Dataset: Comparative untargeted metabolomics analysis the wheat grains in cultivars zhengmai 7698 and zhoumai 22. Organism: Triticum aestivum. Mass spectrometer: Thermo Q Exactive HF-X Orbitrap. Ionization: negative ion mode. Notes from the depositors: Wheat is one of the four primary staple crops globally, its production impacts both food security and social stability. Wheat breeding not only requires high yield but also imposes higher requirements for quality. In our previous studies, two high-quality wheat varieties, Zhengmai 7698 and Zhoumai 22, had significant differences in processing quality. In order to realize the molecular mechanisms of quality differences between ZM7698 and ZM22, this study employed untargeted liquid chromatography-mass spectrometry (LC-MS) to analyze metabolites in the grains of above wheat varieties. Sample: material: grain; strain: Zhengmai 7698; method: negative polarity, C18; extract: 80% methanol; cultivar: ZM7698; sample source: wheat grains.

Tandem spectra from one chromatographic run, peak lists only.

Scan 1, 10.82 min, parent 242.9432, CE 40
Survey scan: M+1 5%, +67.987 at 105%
	174.9555  100
	146.9603  71
	118.9652  13
	160.9783  3

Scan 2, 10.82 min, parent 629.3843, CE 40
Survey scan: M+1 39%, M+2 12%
	397.2386  100
	165.0913  96
	301.0127  53
	300.9688  50
	388.7595  14
	483.6625  12
	64.0409  12

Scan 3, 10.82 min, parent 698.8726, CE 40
	300.9797  100
	374.2912  45
	75.0081  26
	118.0513  20
	301.0216  16
	79.9297  11
	130.0518  11

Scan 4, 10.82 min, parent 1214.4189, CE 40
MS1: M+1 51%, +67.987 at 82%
	301.0069  100
	710.3792  43
	710.2580  41
	300.9662  34
	623.2202  28
	213.1511  21
	535.7411  20
	106.0461  20
	213.8301  19

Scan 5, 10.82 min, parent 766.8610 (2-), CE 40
	279.2330  100
	300.9921  50
	277.2184  17
	278.2206  13
	280.2371  13
	710.2428  13
	281.2429  11
	107.4031  6
	132.9459  6
	114.5709  6
	195.8163  5
	171.8410  5

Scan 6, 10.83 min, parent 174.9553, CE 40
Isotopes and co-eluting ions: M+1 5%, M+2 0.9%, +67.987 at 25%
	146.9602  100
	118.9651  31
	174.9554  17
	160.9759  6

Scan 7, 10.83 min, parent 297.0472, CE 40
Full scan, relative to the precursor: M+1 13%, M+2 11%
	297.0471  100
	149.0086  46
	264.9846  28
	276.9940  14
	92.9273  11
	160.9764  11
	256.9856  10
	228.9909  8
	132.9814  7
	281.0208  6
	266.1143  5
	141.0403  4

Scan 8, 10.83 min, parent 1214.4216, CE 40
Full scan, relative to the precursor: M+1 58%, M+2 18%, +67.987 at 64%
	300.9918  100
	105.0904  16
	300.9353  16
	97.0559  16
	301.0606  14

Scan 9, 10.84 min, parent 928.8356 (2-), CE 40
	216.7552  100
	300.9959  30
	216.7809  28
	319.6162  16
	1747.0643  16
	147.0294  13

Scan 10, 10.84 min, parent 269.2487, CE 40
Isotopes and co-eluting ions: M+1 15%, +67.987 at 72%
	269.2486  100
	214.2238  6
	248.9998  2
	228.9924  2
	214.2493  2
	240.9922  1
	116.9951  1
	154.8615  1
	132.9787  1
	144.9383  1

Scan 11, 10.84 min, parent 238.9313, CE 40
	223.0280  100
	102.9556  39
	91.0209  7
	74.9896  6
	112.9846  4
	223.0051  4
	222.9945  3
	149.0104  2
	206.9990  2

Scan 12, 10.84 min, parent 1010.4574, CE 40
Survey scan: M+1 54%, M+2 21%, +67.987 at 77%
	300.9996  100
	738.5226  48
	709.6866  24
	279.2365  23
	862.5062  17
	202.9036  12
